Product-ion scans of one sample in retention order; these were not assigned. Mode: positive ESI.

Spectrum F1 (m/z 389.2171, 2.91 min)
       m/z norm. int.
   177.089        100
   150.074         26
   123.067         18
   193.116          6
   215.033          5
   150.106          5

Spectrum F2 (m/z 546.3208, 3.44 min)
       m/z norm. int.
   291.138        100
   263.141         93
   257.195         20
   355.260         17
   166.083         16
   310.243         14
   256.186         13
   355.288         12
   120.080         11
   245.120         10
   356.269         10
   217.132          9
   337.250          8
   292.138          8
   347.189          7
   233.127          6
   312.339          5
   263.275          4
   263.207          4

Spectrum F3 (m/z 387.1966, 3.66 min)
       m/z norm. int.
   175.017        100
   129.072         31
   147.119         28
   157.007         14
   135.115         10
   101.060          9

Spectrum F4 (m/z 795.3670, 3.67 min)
       m/z norm. int.
   409.178        100
   795.364         13
   410.181         10

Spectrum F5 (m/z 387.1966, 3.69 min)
       m/z norm. int.
   331.131        100
   175.016         61
   275.064         15
   387.193         11
   332.134         11
   176.018          8
   147.115          8
   371.157          7
   101.059          5

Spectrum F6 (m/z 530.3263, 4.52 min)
       m/z norm. int.
   263.140        100
   166.088         34
   291.136         31
   240.197         26
   339.265         15
   245.131         14
   294.244          8
   120.080          6
   191.078          5
   149.055          4

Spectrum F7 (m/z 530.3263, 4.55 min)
       m/z norm. int.
   291.135        100
   263.139         62
   339.266         21
   530.329         14
   166.087         13
   292.137         12
   294.239         11
   321.258          5

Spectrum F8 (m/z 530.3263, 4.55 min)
       m/z norm. int.
   263.139        100
   291.135         65
   120.083         38
   240.195         31
   166.086         28
   339.264         28
   292.136         21
   264.144         18
   278.125          8
   291.335          8
   365.245          8
   294.243          6
   167.085          5

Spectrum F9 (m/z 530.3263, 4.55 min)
       m/z norm. int.
   120.080        100
   240.195         36
   131.049         30
   166.085         28
   123.121          8
   222.176          6
   177.195          4

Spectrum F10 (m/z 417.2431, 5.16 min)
       m/z norm. int.
   105.071        100
   151.072         62
   169.086         45
   106.074         41
   123.080         33
   109.880          9
   106.094          7
   306.080          6
   169.119          5
   151.182          5

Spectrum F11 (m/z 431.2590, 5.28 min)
       m/z norm. int.
   263.069        100
   165.092         28
   119.086         18
   431.259          7
   264.074          6

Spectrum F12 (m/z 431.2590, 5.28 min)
       m/z norm. int.
   119.087        100
   165.095         12
   123.048         11
   123.082         10
   122.070          7
   120.089          7
   127.057          6
   106.076          6
   135.078          5

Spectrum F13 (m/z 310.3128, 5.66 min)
       m/z norm. int.
   111.119        100
   114.129         60
   116.355         11
   123.624         10
   120.265          9
   114.152          7

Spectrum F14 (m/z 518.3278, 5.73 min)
       m/z norm. int.
   249.054        100
   151.077         54
   263.069         43
   235.040         32
   105.070         21
   206.195         16
   250.058         12
   165.092         11
   107.083         11
   109.061         11
   133.065          9
   119.084          9
   249.101          7
   169.190          6
   147.080          5
   277.084          4

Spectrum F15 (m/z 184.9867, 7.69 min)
       m/z norm. int.
   143.880        100
   126.968         60
   127.975         56
   100.004         17
   102.956         15
   127.994         13
   100.117          8
   141.854          7

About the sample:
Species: Salinispora oceanensis
MS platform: 6520 Quadrupole Time-of-Flight LC/MS
Study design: Twenty-one Salinispora strains were grown in A1 medium in triplicate and extracted with ethyl acetate after 7 and 12 days of culture. The study profiles chemical diversity (chemotyping) across species and strains, with medium blanks as controls.
This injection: setting: isolation site: Madeira Islands; strain: CNY_673; extract: ethyl acetate; medium: A1 medium; time: day 7
Study: Salinispora chemotyping project
MassIVE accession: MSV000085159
